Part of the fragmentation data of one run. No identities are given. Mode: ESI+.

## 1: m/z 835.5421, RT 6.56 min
353.2512 (357)
354.2535 (285)
355.2615 (126)
371.2597 (165)
389.2728 (161)
390.2746 (121)
427.2472 (157)
429.2657 (10000)
430.2692 (2083)
431.2723 (431)
447.2757 (2092)
448.2785 (576)
449.2827 (146)
835.5407 (256)

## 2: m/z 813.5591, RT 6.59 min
245.1567 (852)
271.1705 (1456)
307.2456 (568)
335.2388 (3162)
353.2503 (10000)
354.2534 (2483)
355.2605 (1125)
371.2612 (5942)
372.2622 (1765)
373.2747 (583)
389.2716 (6118)
390.2746 (1710)
407.2816 (3081)
408.2823 (851)

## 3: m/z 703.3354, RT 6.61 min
343.1643 (1765)
353.2459 (885)
381.1420 (1142)
411.1595 (828)
453.1672 (5498)
454.1731 (4897)
455.1825 (5630)
456.1850 (1907)
520.2447 (812)
578.2490 (10000)
579.2542 (3494)
580.2592 (1881)
591.3197 (1152)
703.3369 (3933)

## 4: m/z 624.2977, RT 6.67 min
148.0756 (425)
301.1006 (332)
351.9603 (266)
374.1289 (720)
375.1303 (345)
393.9695 (363)
415.9731 (475)
455.9856 (288)
475.9922 (426)
477.9886 (334)
498.2074 (555)
540.0062 (1076)
558.0190 (440)
622.0294 (10000)

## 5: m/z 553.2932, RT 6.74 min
135.1196 (2218)
229.1565 (2573)
261.1143 (2092)
331.1941 (3516)
411.2163 (2280)
413.2329 (2908)
429.2293 (2595)
431.2419 (2406)
447.2407 (2825)
448.2451 (2092)
509.1852 (2468)
527.1937 (5483)
529.1979 (2468)
553.2882 (10000)

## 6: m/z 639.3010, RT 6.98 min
130.0524 (806)
165.0773 (795)
279.1251 (795)
301.1543 (10000)
302.1528 (1108)
314.6603 (851)
337.2185 (1008)
345.1455 (1534)
346.1399 (2666)
414.1704 (974)
431.1812 (1613)
446.5164 (930)
452.7079 (817)
637.3091 (997)

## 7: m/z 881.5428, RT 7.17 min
159.1180 (317)
213.1657 (452)
229.1953 (360)
259.1687 (303)
319.2373 (427)
337.2526 (745)
339.2682 (517)
355.2623 (10000)
356.2655 (3396)
357.2772 (4778)
358.2800 (1230)
373.2727 (6875)
374.2781 (1509)
391.2795 (556)

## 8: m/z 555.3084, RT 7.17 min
107.0853 (2527)
130.0846 (2196)
231.1736 (2003)
395.2256 (2126)
396.2283 (2209)
413.2346 (5786)
414.2390 (3218)
493.1931 (2086)
494.1919 (3689)
495.1995 (2030)
511.2044 (4075)
513.2054 (1962)
529.2117 (2915)
555.3094 (10000)

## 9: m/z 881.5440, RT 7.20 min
177.1664 (559)
181.1251 (503)
199.1496 (513)
219.1751 (660)
339.2666 (1316)
355.2621 (10000)
356.2644 (2200)
357.2777 (6128)
358.2782 (2155)
373.2726 (6577)
374.2768 (1941)
375.2876 (630)
391.2751 (747)
475.3287 (533)

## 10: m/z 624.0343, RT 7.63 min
331.9518 (204)
353.9555 (194)
393.9688 (272)
413.9797 (177)
415.9706 (245)
455.9856 (488)
457.9868 (195)
475.9915 (370)
477.9891 (609)
478.9901 (179)
540.0063 (1449)
558.0163 (511)
622.0289 (10000)
624.0322 (284)

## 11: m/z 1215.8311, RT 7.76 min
415.2787 (590)
431.2486 (428)
431.2764 (561)
617.8921 (561)
617.9415 (486)
805.5220 (619)
821.5261 (1539)
822.5256 (989)
823.5394 (10000)
824.5400 (5063)
825.5504 (1290)
826.5504 (1042)
828.5452 (521)
841.5479 (642)

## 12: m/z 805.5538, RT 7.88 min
135.1172 (307)
291.9276 (302)
355.2589 (390)
371.2375 (334)
373.1617 (483)
413.2659 (10000)
414.2687 (3298)
415.2814 (3159)
416.2792 (869)
431.2797 (423)
498.7410 (307)
544.2265 (372)
548.7292 (320)
570.2620 (311)

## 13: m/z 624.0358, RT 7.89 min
269.9402 (179)
289.9417 (241)
331.9532 (283)
393.9708 (367)
413.9758 (260)
415.9694 (326)
455.9862 (351)
475.9926 (278)
477.9871 (426)
540.0056 (1456)
541.0095 (220)
558.0156 (703)
622.0287 (10000)
624.0338 (256)

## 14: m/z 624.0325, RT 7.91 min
289.9426 (176)
331.9538 (221)
351.9600 (234)
393.9680 (484)
413.9747 (357)
415.9730 (303)
455.9888 (360)
475.9926 (325)
477.9888 (549)
540.0073 (1593)
541.0063 (190)
558.0143 (433)
622.0291 (10000)
624.0329 (216)

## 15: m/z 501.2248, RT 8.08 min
106.0647 (880)
119.0818 (867)
119.8667 (893)
142.9384 (10000)
149.1297 (804)
174.9484 (969)
182.9758 (944)
213.1609 (931)
306.1157 (1122)
312.9771 (829)
422.1643 (829)
455.4780 (816)
475.1968 (1033)
483.3058 (816)

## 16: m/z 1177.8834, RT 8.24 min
161.1324 (454)
221.1543 (651)
243.2066 (1059)
273.2285 (352)
339.2657 (469)
340.2624 (492)
357.2780 (10000)
357.3361 (834)
358.2794 (2404)
359.2886 (459)
375.2856 (721)
376.2921 (572)
415.2794 (426)
794.2936 (426)

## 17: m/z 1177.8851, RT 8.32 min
243.2099 (105)
339.2681 (633)
340.2712 (145)
357.2803 (10000)
358.2827 (2759)
359.2849 (345)
375.2895 (1768)
376.2919 (520)
393.2991 (210)
767.5795 (210)
768.5838 (121)
785.5928 (1195)
786.5962 (589)
787.5990 (160)

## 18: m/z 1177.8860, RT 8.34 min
339.2674 (562)
340.2701 (121)
357.2798 (10000)
358.2820 (2742)
359.2845 (278)
375.2892 (1685)
376.2920 (436)
393.2999 (174)
767.5806 (190)
785.5919 (804)
786.5950 (402)
787.5985 (125)

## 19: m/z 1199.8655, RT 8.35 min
415.2822 (10000)
416.2851 (2098)
417.2869 (339)
433.2915 (1073)
434.2946 (210)
807.5727 (1099)
808.5775 (589)
809.5790 (226)

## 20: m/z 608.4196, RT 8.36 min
121.1011 (647)
163.1491 (610)
247.1667 (718)
261.1827 (675)
263.1933 (712)
339.2649 (801)
357.2782 (10000)
358.2803 (2373)
413.2368 (1433)
431.2458 (2898)
432.2524 (715)
449.2557 (4626)
450.2627 (1125)
467.2649 (1772)

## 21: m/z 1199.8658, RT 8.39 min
413.2650 (293)
415.2820 (10000)
416.2849 (2395)
417.2867 (312)
433.2918 (1187)
434.2938 (327)
807.5739 (1476)
808.5773 (723)
809.5735 (291)

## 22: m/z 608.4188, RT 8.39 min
135.1169 (640)
175.1478 (821)
195.1351 (675)
215.1792 (878)
221.1530 (1191)
357.2786 (10000)
358.2846 (1382)
413.2377 (1002)
431.2452 (4739)
432.2492 (1407)
447.2433 (799)
449.2584 (4148)
450.2600 (1473)
467.2668 (2229)

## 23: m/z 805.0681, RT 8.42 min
207.1342 (109)
357.2780 (1023)
358.2795 (271)
412.2710 (164)
413.2661 (1669)
414.2694 (362)
415.2817 (10000)
416.2831 (1865)
417.2836 (193)
433.2918 (1306)
434.2956 (312)
449.2600 (191)
608.9227 (194)

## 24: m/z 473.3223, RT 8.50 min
219.1814 (1267)
244.0014 (1096)
289.1295 (1487)
326.0627 (1267)
357.2738 (1221)
415.2808 (10000)
415.3298 (1769)
416.2839 (2849)
431.2456 (1377)
434.3045 (1221)
437.2665 (1737)
449.2601 (1299)
467.2659 (1549)
473.3241 (6978)

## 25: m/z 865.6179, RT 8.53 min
306.2793 (857)
357.2780 (726)
358.2825 (841)
397.3098 (857)
409.6711 (702)
415.2825 (784)
469.3655 (939)
471.2384 (792)
471.3089 (694)
473.2395 (3518)
473.3220 (10000)
474.2434 (759)
474.3264 (3086)
475.2360 (1021)

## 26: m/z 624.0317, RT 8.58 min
329.9585 (205)
351.9577 (208)
393.9691 (510)
395.9696 (225)
413.9767 (377)
415.9718 (220)
455.9872 (388)
475.9965 (357)
477.9888 (606)
540.0047 (1747)
541.0018 (212)
558.0146 (507)
622.0294 (10000)
624.0368 (283)

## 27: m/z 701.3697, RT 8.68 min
148.0032 (681)
157.1282 (620)
278.1031 (681)
390.2180 (620)
392.1522 (672)
431.9036 (681)
433.4830 (646)
434.6550 (637)
539.3160 (1117)
540.3157 (855)
644.0150 (654)
657.3289 (646)
673.2789 (602)
701.3720 (10000)

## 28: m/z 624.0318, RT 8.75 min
248.9807 (167)
331.9548 (284)
351.9574 (228)
393.9689 (406)
413.9763 (239)
415.9711 (304)
455.9915 (420)
475.9930 (566)
477.9907 (742)
540.0073 (1382)
541.0078 (218)
558.0151 (543)
622.0300 (10000)
624.0302 (249)

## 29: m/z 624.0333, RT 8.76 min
331.9516 (218)
351.9592 (292)
373.9683 (269)
393.9723 (656)
413.9751 (332)
415.9727 (223)
455.9901 (207)
475.9963 (275)
477.9868 (636)
540.0060 (1569)
541.0067 (222)
558.0146 (345)
622.0292 (10000)
624.0303 (260)

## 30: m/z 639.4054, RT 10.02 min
117.0951 (1086)
146.0917 (1006)
153.9871 (1006)
169.0855 (1071)
227.0071 (1102)
301.1378 (1917)
327.1761 (1038)
353.2096 (1373)
387.1142 (1214)
434.1039 (1166)
456.0510 (1262)
505.1945 (1118)
603.5439 (1086)
639.4089 (10000)

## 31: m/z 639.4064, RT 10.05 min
102.0662 (1232)
119.0022 (1360)
165.0902 (1893)
199.0910 (1342)
232.1422 (1268)
318.0580 (1213)
322.1763 (1287)
328.1874 (1213)
341.2000 (1967)
361.2715 (1416)
365.1355 (2666)
445.2113 (1416)
568.2662 (1342)
639.4074 (10000)

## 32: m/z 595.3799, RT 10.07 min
281.1846 (768)
301.1395 (5254)
302.1478 (930)
304.9382 (768)
314.2246 (942)
314.8195 (830)
317.1089 (1152)
317.2031 (1115)
319.2242 (5825)
339.2331 (892)
347.9616 (781)
447.3951 (781)
461.6804 (867)
595.3804 (10000)

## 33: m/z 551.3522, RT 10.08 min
87.8976 (886)
146.0919 (847)
159.9715 (886)
197.0741 (886)
277.2026 (886)
293.1044 (1027)
301.1443 (1643)
327.1333 (822)
386.8445 (1130)
413.2055 (1373)
415.2112 (1066)
431.2225 (1155)
449.2271 (2131)
551.3553 (10000)

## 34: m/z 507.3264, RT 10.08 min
155.1066 (1138)
162.0954 (870)
248.0947 (1004)
331.2102 (923)
336.0591 (884)
339.2880 (1674)
373.2362 (857)
376.9126 (1058)
413.2639 (1111)
440.1635 (937)
454.2703 (857)
505.3369 (1379)
505.4184 (870)
507.3274 (10000)

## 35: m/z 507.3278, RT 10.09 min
102.0683 (685)
141.0523 (619)
142.0607 (571)
173.1313 (581)
226.9773 (609)
253.1299 (571)
287.1051 (571)
329.9327 (609)
399.1465 (600)
417.1483 (705)
461.1964 (591)
504.3151 (629)
505.3261 (1076)
507.3300 (10000)

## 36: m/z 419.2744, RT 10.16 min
129.9960 (1145)
154.9978 (1055)
164.1213 (1091)
190.1598 (1199)
217.1235 (1449)
223.0862 (1055)
269.9695 (1377)
304.9696 (1199)
321.1678 (1234)
333.1606 (1127)
343.1107 (1288)
372.1159 (1323)
375.2380 (1879)
419.2792 (10000)

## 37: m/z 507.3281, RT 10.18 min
144.9984 (1177)
147.1160 (1036)
164.9447 (1005)
189.0430 (989)
204.0722 (1068)
293.1739 (989)
317.1809 (2700)
335.1924 (1005)
336.2054 (1068)
354.2052 (1036)
387.2475 (1161)
393.2147 (1036)
407.1968 (1099)
507.3308 (10000)

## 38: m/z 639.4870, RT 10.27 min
321.2093 (2240)
322.2118 (673)
323.2251 (336)
339.2207 (8550)
340.2214 (2227)
341.2141 (408)
343.2309 (346)
356.1884 (343)
357.2310 (10000)
358.2319 (2729)
370.1820 (353)
375.2411 (3452)
376.2454 (665)
639.4861 (2054)

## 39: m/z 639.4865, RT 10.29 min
321.2103 (1138)
323.2538 (635)
337.1813 (351)
339.2202 (8154)
339.2828 (365)
340.2211 (1266)
341.2082 (567)
355.2161 (815)
357.2302 (10000)
358.2325 (1450)
359.2421 (688)
375.2427 (2354)
376.2446 (1024)
639.4886 (1868)

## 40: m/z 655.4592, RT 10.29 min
261.2187 (514)
299.1131 (612)
301.1412 (464)
335.1698 (833)
337.1811 (7544)
338.1849 (1477)
339.1841 (780)
353.1907 (1327)
355.1931 (10000)
356.1959 (2296)
357.1971 (452)
371.1863 (626)
373.2038 (555)
655.4564 (771)

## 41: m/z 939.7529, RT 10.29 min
339.2198 (1915)
340.2245 (407)
345.2325 (269)
357.2310 (3240)
358.2340 (924)
375.2415 (1790)
376.2427 (334)
377.2436 (254)
637.4690 (433)
638.4750 (330)
639.4863 (10000)
640.4873 (3293)
641.4885 (746)
642.5000 (196)

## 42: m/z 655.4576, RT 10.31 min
265.2490 (880)
299.1153 (684)
301.1406 (988)
335.1726 (767)
337.1816 (8955)
338.1840 (1406)
339.1845 (954)
353.1933 (900)
354.1898 (1111)
355.1922 (10000)
356.1952 (2649)
357.1951 (1583)
371.1859 (969)
373.2034 (1077)

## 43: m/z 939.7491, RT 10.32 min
339.2208 (1865)
340.2181 (440)
341.2216 (420)
355.2161 (550)
357.2297 (4583)
358.2335 (1365)
375.2436 (1292)
376.2413 (876)
637.4672 (452)
638.4648 (424)
639.4858 (10000)
640.4873 (3899)
641.4913 (1523)
642.5023 (436)

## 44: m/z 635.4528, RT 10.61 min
321.2375 (2930)
337.2052 (6792)
338.2069 (1567)
338.2780 (849)
339.1194 (849)
339.1961 (1200)
343.2130 (816)
355.2142 (10000)
356.2151 (2498)
357.2191 (1233)
371.1881 (955)
373.2228 (7798)
374.2266 (1371)
635.4515 (3159)

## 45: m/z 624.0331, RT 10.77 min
287.9489 (178)
309.9541 (189)
331.9496 (301)
393.9702 (233)
395.9646 (171)
413.9768 (200)
415.9700 (191)
455.9835 (261)
475.9943 (270)
477.9896 (762)
540.0061 (1465)
541.0077 (225)
558.0120 (445)
622.0286 (10000)

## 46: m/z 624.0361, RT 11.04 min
168.0004 (199)
331.9527 (387)
351.9638 (250)
393.9685 (436)
413.9787 (258)
455.9880 (439)
457.9822 (259)
475.9907 (461)
477.9895 (602)
540.0036 (1086)
541.0091 (236)
558.0173 (664)
622.0304 (10000)
624.0343 (223)

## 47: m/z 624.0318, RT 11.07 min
289.9409 (283)
331.9541 (230)
393.9714 (410)
413.9774 (421)
415.9707 (390)
455.9857 (270)
457.9899 (218)
475.9927 (511)
477.9889 (682)
540.0045 (1437)
541.0071 (212)
558.0165 (461)
622.0290 (10000)
624.0321 (309)

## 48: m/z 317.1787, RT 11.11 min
110.9741 (1283)
133.0344 (1533)
143.0018 (1194)
147.1195 (1498)
159.1128 (1533)
186.0569 (1194)
189.1604 (1390)
229.1957 (1444)
257.1111 (1266)
267.1255 (1248)
297.1323 (1747)
303.1738 (1212)
315.1770 (1550)
317.1772 (10000)

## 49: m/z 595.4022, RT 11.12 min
136.1150 (311)
144.0762 (330)
297.2466 (288)
309.3132 (298)
317.1774 (10000)
318.1834 (2179)
318.2601 (357)
319.1885 (439)
321.1665 (343)
323.1927 (407)
335.1882 (5942)
336.1935 (1868)
336.2473 (357)
337.1980 (430)

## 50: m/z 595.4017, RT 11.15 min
258.9726 (552)
283.1310 (831)
294.2248 (582)
297.0410 (552)
301.1397 (710)
315.1888 (673)
317.1776 (10000)
318.1829 (2979)
319.1855 (854)
335.1891 (4294)
336.1948 (1428)
343.7030 (544)
344.1757 (1179)
433.4871 (567)

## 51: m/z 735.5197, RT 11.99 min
144.0832 (1209)
177.1139 (1554)
242.8448 (1019)
244.1630 (1019)
270.1067 (1191)
283.2116 (1226)
305.2335 (1088)
336.8541 (1071)
365.1093 (1261)
397.0211 (1019)
442.1260 (1243)
513.2332 (1157)
539.9330 (1209)
735.5198 (10000)

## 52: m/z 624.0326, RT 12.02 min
289.9437 (185)
331.9550 (417)
351.9644 (189)
393.9707 (327)
413.9803 (450)
455.9865 (271)
475.9908 (374)
477.9872 (577)
540.0063 (1307)
541.0047 (276)
558.0146 (424)
559.0154 (185)
622.0291 (10000)
624.0362 (320)

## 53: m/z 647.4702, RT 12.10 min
144.0617 (864)
229.0516 (769)
283.0275 (710)
291.2359 (757)
327.2252 (698)
330.0486 (793)
333.9965 (887)
351.1915 (746)
352.0264 (781)
383.9029 (1030)
465.9703 (710)
499.0976 (710)
631.3611 (817)
647.4673 (10000)

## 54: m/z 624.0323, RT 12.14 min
289.9421 (226)
331.9547 (206)
351.9597 (240)
393.9698 (403)
415.9727 (267)
455.9886 (355)
457.9785 (202)
475.9920 (529)
477.9925 (662)
540.0045 (1353)
541.0108 (203)
558.0161 (354)
622.0296 (10000)
622.1365 (283)

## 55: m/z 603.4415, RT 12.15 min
247.0634 (847)
273.0912 (860)
275.0030 (783)
301.1417 (1669)
327.1370 (745)
327.2226 (963)
328.1843 (886)
330.2075 (757)
343.2063 (770)
345.2137 (860)
351.1729 (796)
367.1862 (783)
601.3887 (770)
603.4437 (10000)

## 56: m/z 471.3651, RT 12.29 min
137.0025 (1025)
140.0655 (1694)
157.0337 (1070)
171.0013 (966)
197.0072 (966)
233.1915 (981)
250.0435 (1070)
256.9203 (1159)
281.2515 (1025)
331.2232 (951)
343.2209 (1025)
355.1886 (981)
369.9374 (1055)
471.3649 (10000)

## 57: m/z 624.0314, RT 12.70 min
247.9341 (195)
393.9685 (461)
413.9777 (428)
415.9760 (415)
455.9893 (375)
457.9825 (203)
475.9923 (213)
477.9935 (417)
540.0090 (1351)
541.0060 (212)
558.0132 (376)
622.0300 (10000)
622.1238 (291)
624.0290 (327)

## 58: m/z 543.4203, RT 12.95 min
119.0846 (800)
155.9544 (590)
161.0897 (640)
261.8918 (960)
327.2196 (610)
358.1426 (580)
360.7693 (970)
371.1577 (670)
377.0361 (570)
401.1267 (590)
418.1190 (560)
541.2776 (580)
541.4025 (770)
543.4210 (10000)

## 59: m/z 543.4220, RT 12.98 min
124.8955 (1091)
154.0685 (1345)
163.0381 (1073)
163.9174 (1127)
181.1227 (1036)
184.8926 (1055)
213.0303 (1255)
243.2195 (1455)
260.9051 (1164)
301.1422 (1146)
343.2094 (1109)
361.3282 (1109)
374.9584 (1255)
543.4203 (10000)

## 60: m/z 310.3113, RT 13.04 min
93.0722 (1274)
98.9773 (1239)
109.0311 (1044)
109.0656 (1469)
113.0796 (1080)
121.1017 (1292)
123.0431 (1292)
123.1137 (1292)
142.9960 (1151)
149.0231 (1327)
164.8719 (1274)
171.0037 (1009)
203.8791 (1115)
310.3092 (10000)

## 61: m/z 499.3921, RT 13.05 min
144.9911 (1237)
184.8869 (1164)
206.9959 (1146)
213.2163 (1073)
216.0410 (1127)
219.1343 (1073)
236.9183 (1273)
244.9151 (1182)
266.9470 (1327)
285.8166 (1218)
317.1831 (1073)
337.9346 (1091)
445.3036 (1127)
499.3958 (10000)

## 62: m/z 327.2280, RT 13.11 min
123.0827 (880)
145.0653 (956)
148.1024 (842)
183.0862 (804)
192.8718 (804)
215.8860 (1237)
220.8630 (1148)
233.8961 (1161)
243.8822 (1033)
256.2567 (1237)
266.0902 (880)
285.2992 (867)
287.9037 (829)
327.2294 (10000)

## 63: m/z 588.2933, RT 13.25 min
273.1210 (489)
273.1595 (283)
274.1286 (280)
286.1459 (342)
288.1458 (2583)
289.1470 (449)
289.1749 (314)
299.1379 (1992)
300.1439 (413)
301.1536 (10000)
302.1572 (2493)
303.1543 (288)
343.1592 (418)
588.2948 (726)

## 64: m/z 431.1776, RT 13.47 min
111.1165 (493)
225.8975 (470)
229.1024 (523)
272.1617 (515)
328.2198 (508)
352.2572 (470)
367.2009 (462)
371.1614 (478)
387.1809 (455)
401.1256 (523)
415.1452 (986)
416.1517 (1069)
429.3668 (493)
431.1784 (10000)

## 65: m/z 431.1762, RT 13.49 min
134.0727 (748)
147.1146 (796)
174.9984 (938)
198.9704 (784)
263.1638 (760)
267.0867 (820)
292.1011 (736)
327.2213 (1081)
391.2819 (748)
397.3335 (844)
416.1487 (1650)
417.1558 (1081)
429.3105 (1057)
431.1778 (10000)

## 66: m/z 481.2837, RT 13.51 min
107.9007 (911)
120.9921 (866)
134.1049 (1116)
153.9969 (940)
169.9654 (881)
201.0309 (1498)
234.1148 (955)
325.2053 (896)
413.8254 (866)
436.1232 (881)
460.1992 (969)
478.3219 (1013)
479.3515 (1072)
481.2820 (10000)

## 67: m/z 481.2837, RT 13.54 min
167.0318 (685)
189.0074 (770)
200.2426 (685)
230.9203 (746)
233.9021 (709)
281.2545 (782)
318.1148 (978)
318.9946 (721)
339.1744 (905)
343.2206 (856)
366.2797 (770)
373.7777 (721)
375.0162 (807)
481.2832 (10000)

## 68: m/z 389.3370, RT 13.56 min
97.0547 (921)
145.9525 (791)
149.0232 (10000)
150.0256 (791)
174.9906 (778)
191.0020 (817)
198.9957 (804)
215.0925 (869)
265.2447 (843)
268.0816 (921)
312.8191 (1089)
341.2165 (778)
387.1747 (843)
389.3394 (1725)

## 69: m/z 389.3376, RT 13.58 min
105.0702 (1039)
122.0331 (950)
126.0533 (964)
129.0525 (1395)
149.0231 (10000)
150.0245 (979)
151.0293 (950)
215.1479 (950)
321.2423 (964)
330.8250 (950)
331.2518 (964)
349.2605 (1024)
353.2329 (994)
389.3344 (2493)

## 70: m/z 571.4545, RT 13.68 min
129.0999 (1097)
150.0634 (1063)
177.1269 (1150)
191.8968 (1046)
239.0863 (1028)
239.1570 (1150)
244.2093 (1394)
270.1423 (1167)
298.9901 (1063)
321.2528 (1028)
410.0533 (1011)
551.4617 (1359)
569.4384 (2264)
571.4532 (10000)

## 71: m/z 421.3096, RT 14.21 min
148.0444 (1310)
154.0143 (1024)
184.9846 (934)
185.0125 (1069)
209.0629 (994)
220.2185 (1326)
237.1172 (934)
276.1146 (1024)
309.1815 (1868)
310.1904 (1552)
321.1458 (1400)
365.2458 (3735)
419.3172 (1326)
421.3080 (10000)

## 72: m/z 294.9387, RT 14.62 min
115.9636 (10000)
115.9859 (1241)
117.9598 (7285)
119.9566 (3381)
129.0752 (1277)
133.9733 (3364)
135.9712 (1798)
145.9646 (1313)
158.9631 (1385)
160.9763 (1169)
211.9505 (1942)
213.9420 (2104)
229.9554 (4370)
293.2678 (1259)

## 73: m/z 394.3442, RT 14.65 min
107.9669 (1124)
144.0139 (1309)
152.9939 (1057)
158.9635 (1627)
158.9934 (1141)
161.1326 (1477)
174.9911 (1896)
191.0186 (1443)
201.0452 (1040)
213.0379 (1040)
223.0950 (1107)
235.8925 (1259)
355.1920 (1259)
394.3458 (10000)

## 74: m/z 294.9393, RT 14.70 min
115.9643 (6060)
117.9589 (10000)
117.9875 (1544)
118.9623 (864)
119.9569 (2159)
133.9730 (1322)
139.1139 (995)
158.9601 (955)
179.1275 (837)
185.9627 (1165)
211.9468 (1204)
213.1178 (1021)
229.9564 (3416)
249.9650 (1086)

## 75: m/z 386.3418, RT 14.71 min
75.0143 (929)
187.9842 (861)
203.1420 (1025)
210.1049 (820)
215.1250 (929)
245.0398 (874)
245.1706 (997)
299.1624 (1257)
321.3139 (847)
339.3396 (916)
341.2022 (1134)
343.2221 (929)
384.4437 (888)
386.3412 (10000)

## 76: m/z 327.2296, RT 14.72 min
158.9648 (773)
165.1135 (706)
192.8741 (975)
194.8734 (638)
210.8817 (1714)
215.8890 (1317)
217.8871 (766)
228.8931 (672)
233.8984 (1700)
235.8946 (638)
236.8973 (746)
243.8844 (1163)
245.8841 (1136)
327.2285 (10000)

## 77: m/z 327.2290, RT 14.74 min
115.9616 (1334)
116.9705 (1097)
117.9588 (712)
186.2259 (1149)
192.8711 (1082)
202.8673 (652)
215.8893 (2009)
217.8866 (734)
220.8713 (645)
222.8618 (726)
228.8916 (1089)
233.9000 (1171)
325.2118 (2379)
327.2274 (10000)

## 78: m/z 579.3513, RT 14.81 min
50.9052 (805)
158.9639 (734)
182.0470 (1172)
184.8901 (1412)
203.1844 (734)
219.0315 (720)
219.0756 (1102)
231.0534 (862)
245.9585 (847)
354.9712 (734)
387.0991 (720)
428.1982 (748)
576.4031 (1653)
579.3511 (10000)

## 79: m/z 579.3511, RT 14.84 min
158.9726 (998)
210.0127 (1035)
231.0716 (998)
252.8804 (1091)
255.0661 (1091)
327.2918 (1331)
343.2263 (1146)
353.1461 (1405)
373.2387 (1035)
377.2680 (1035)
389.1041 (998)
443.1507 (2440)
453.2798 (1331)
579.3481 (10000)

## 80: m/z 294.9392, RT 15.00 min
115.9637 (10000)
117.9594 (8555)
119.9538 (2212)
121.9982 (1060)
133.9735 (2457)
135.9708 (1736)
138.9756 (1106)
154.9632 (1075)
158.9608 (1536)
174.1163 (1044)
211.9460 (2520)
219.2200 (1029)
229.9535 (2903)
247.9683 (1229)

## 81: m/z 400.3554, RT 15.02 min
116.0523 (1005)
120.9422 (1021)
170.0046 (1037)
170.0305 (1037)
172.1283 (1675)
173.1420 (1212)
236.9982 (957)
267.1324 (941)
313.2415 (1021)
331.9689 (973)
335.9902 (1037)
353.2321 (989)
398.3420 (1132)
400.3582 (10000)

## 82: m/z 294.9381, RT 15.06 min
58.9752 (991)
98.9608 (1054)
109.0997 (1086)
115.9637 (9487)
117.9600 (10000)
118.9655 (1054)
119.9548 (2620)
133.9770 (1422)
160.9713 (1102)
211.9424 (1246)
213.9452 (1150)
229.9580 (2891)
231.9493 (1790)
267.0155 (1038)

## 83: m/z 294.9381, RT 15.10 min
115.9638 (10000)
116.9757 (1148)
117.9595 (5752)
119.9543 (2000)
133.9766 (1357)
158.9650 (988)
211.9455 (1704)
213.0919 (753)
213.9454 (1062)
229.9565 (2729)
231.9508 (1210)
247.9672 (1235)
249.9651 (1160)
293.2046 (765)

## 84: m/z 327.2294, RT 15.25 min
115.9620 (1538)
185.8835 (1257)
192.8743 (1335)
210.8814 (1089)
215.8858 (1179)
222.8683 (1313)
228.8967 (1133)
233.8977 (2334)
238.8819 (1190)
243.8893 (1470)
245.8822 (1605)
261.8915 (2549)
263.8847 (1515)
327.2303 (10000)

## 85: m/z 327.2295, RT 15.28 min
115.9649 (1039)
158.9644 (945)
192.8739 (1279)
215.8889 (1000)
229.8987 (992)
230.8735 (1194)
233.9014 (2256)
238.8782 (1481)
243.8872 (1434)
245.8879 (945)
261.8982 (1652)
279.9092 (884)
325.2143 (1830)
327.2295 (10000)

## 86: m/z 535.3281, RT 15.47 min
156.0315 (1494)
158.9645 (1802)
211.2127 (1626)
243.9395 (1582)
268.8473 (1516)
280.1758 (1648)
318.7928 (2087)
363.7906 (1890)
395.0829 (2439)
405.4381 (1560)
426.7990 (3428)
438.1270 (1516)
533.2383 (1516)
535.3256 (10000)

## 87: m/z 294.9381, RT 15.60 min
98.9735 (818)
102.8672 (855)
115.9639 (10000)
117.9589 (5977)
118.9666 (1522)
119.9565 (1710)
125.9954 (918)
127.9553 (843)
133.9752 (1359)
159.0904 (1119)
165.1517 (868)
211.9458 (1724)
229.9603 (1698)
247.9672 (1283)

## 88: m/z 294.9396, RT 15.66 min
115.9640 (10000)
117.9601 (7588)
119.9571 (3120)
126.9688 (862)
135.9715 (1552)
158.9681 (1019)
191.0133 (925)
210.1424 (894)
211.9471 (1991)
225.1158 (1223)
229.9557 (3088)
230.9629 (988)
237.0870 (909)
247.9700 (1395)

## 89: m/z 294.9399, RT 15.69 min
115.9647 (10000)
117.9591 (8350)
119.9557 (4512)
133.9729 (2256)
158.9637 (1281)
184.8876 (1088)
185.1093 (1088)
195.9623 (1008)
197.9572 (992)
211.9449 (2783)
229.9578 (3503)
231.9522 (1984)
247.9676 (1263)
249.9557 (1824)

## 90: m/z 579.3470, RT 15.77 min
170.0566 (755)
216.9451 (755)
233.0703 (784)
277.0903 (842)
281.1118 (987)
314.8586 (842)
315.1479 (900)
373.2430 (1176)
394.1631 (827)
416.1345 (871)
427.1464 (798)
455.7296 (842)
531.4548 (856)
579.3495 (10000)

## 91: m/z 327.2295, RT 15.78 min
115.9631 (1096)
118.9669 (1096)
202.8666 (1229)
210.8852 (978)
215.8915 (1831)
228.8966 (884)
230.8701 (1158)
233.8975 (1917)
235.8974 (1080)
237.8910 (1010)
238.8762 (1425)
243.8871 (1432)
281.9058 (947)
327.2287 (10000)

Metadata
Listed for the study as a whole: Homo sapiens, Rattus norvegicus
Acquired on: maXis
Preparation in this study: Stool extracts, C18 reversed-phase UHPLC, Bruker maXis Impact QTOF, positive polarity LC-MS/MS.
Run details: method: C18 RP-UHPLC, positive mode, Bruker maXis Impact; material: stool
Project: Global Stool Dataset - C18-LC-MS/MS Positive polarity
